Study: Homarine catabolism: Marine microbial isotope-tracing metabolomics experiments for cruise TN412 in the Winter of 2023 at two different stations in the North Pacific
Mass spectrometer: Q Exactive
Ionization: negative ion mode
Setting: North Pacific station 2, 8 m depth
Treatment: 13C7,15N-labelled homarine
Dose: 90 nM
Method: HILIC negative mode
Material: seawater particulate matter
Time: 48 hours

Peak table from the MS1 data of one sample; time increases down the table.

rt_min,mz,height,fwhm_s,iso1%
4.64,84.950,1.4e5,10,-
4.64,134.046,6.3e4,8,-
4.64,170.996,6.1e4,84,-
4.67,401.370,4.3e4,21,-
4.69,118.040,4.4e5,14,-
4.69,122.035,3.1e5,4,-
4.69,90.009,2.5e5,6,-
4.69,191.093,1.1e5,4,-
4.69,199.073,7.0e4,6,-
4.69,117.019,6.6e4,6,-
4.69,117.045,6.5e4,18,-
4.69,143.035,6.0e4,17,-
4.69,119.048,5.8e4,6,-
4.69,193.073,5.3e4,9,-
4.69,218.105,4.7e4,8,-
4.69,191.057,4.5e4,18,-
4.69,169.051,4.4e4,18,-
4.69,151.050,4.4e4,5,-
4.69,159.030,4.3e4,9,-
4.69,164.065,4.2e4,17,-
4.70,61.017,3.0e5,5,-
4.72,61.004,8.1e4,16,-
4.75,213.074,1.4e5,6,-
4.76,122.024,1.3e5,39,-
4.76,103.039,1.1e5,17,-
4.76,107.049,4.5e4,61,-
4.81,164.082,1.2e5,12,-
4.81,155.001,8.1e4,18,-
4.81,230.105,6.7e4,15,-
4.83,61.017,2.5e5,9,-
4.83,98.035,1.0e5,13,-
4.83,104.024,9.5e4,19,-
4.83,114.935,5.6e4,7,-
4.84,109.051,7.8e4,11,-
4.84,146.046,5.8e4,35,-
4.84,125.071,5.3e4,18,-
4.84,76.003,4.5e4,13,-
4.84,241.084,4.4e4,6,-
4.84,193.073,4.3e4,7,-
4.87,206.046,8.8e4,223,-
4.87,114.935,4.7e4,18,-
4.87,189.942,4.3e4,21,-
4.89,76.987,3.0e5,6,-
4.89,93.028,5.6e4,12,-
4.89,178.062,5.3e4,23,-
4.89,184.007,4.7e4,30,-
4.89,101.980,4.3e4,40,-
4.90,61.027,6.5e4,16,-
4.95,118.040,3.5e5,8,-
4.96,293.176,6.0e4,54,-
4.96,473.283,4.8e4,27,-
4.98,103.039,1.2e5,20,-
4.98,377.984,4.7e4,5,-
4.99,61.027,4.7e4,5,-
5.06,136.051,4.3e5,6,12
5.06,121.040,1.9e5,23,-
5.06,79.029,1.0e5,31,-
5.06,61.027,6.7e4,29,-
5.06,137.046,6.6e4,21,-
5.06,112.985,5.1e4,4,-
5.06,151.050,5.1e4,5,-
5.06,154.061,4.7e4,17,-
5.06,189.089,4.6e4,17,-
5.07,87.008,1.5e5,28,-
5.07,152.046,9.4e4,19,-
5.07,685.776,8.1e4,16,-
5.07,228.089,7.9e4,41,-
5.07,115.050,5.7e4,15,-
5.09,213.012,5.3e4,38,-
5.10,112.039,4.9e4,38,-
5.12,235.121,8.4e4,238,-
5.12,119.048,6.1e4,17,-
5.12,224.094,5.6e4,37,-
5.12,165.041,4.3e4,5,-
5.12,207.088,4.2e4,23,-
5.13,69.008,1.7e5,44,-
5.13,133.059,1.0e5,30,-
5.13,138.030,6.4e4,41,-
5.13,266.090,4.5e4,16,-
5.15,110.035,4.1e5,35,-
5.15,61.017,1.9e5,16,-
5.15,165.078,1.2e5,18,-
5.15,203.093,8.5e4,23,-
5.15,139.050,6.5e4,44,-
5.15,137.071,6.3e4,21,-
5.15,72.008,6.1e4,37,-
5.15,110.024,5.2e4,26,-
5.15,148.070,5.1e4,8,-
5.15,114.935,4.6e4,17,-
5.15,160.070,4.3e4,8,-
5.16,186.078,3.5e5,34,-
5.16,108.056,2.9e5,25,-
5.16,107.024,2.8e5,32,-
5.16,173.083,2.6e5,18,-
5.16,135.067,2.4e5,34,-
5.16,198.078,2.2e5,28,-
5.16,119.060,2.0e5,19,-
5.16,190.073,1.4e5,50,-
5.16,187.062,1.3e5,39,-
5.16,161.046,1.3e5,22,-
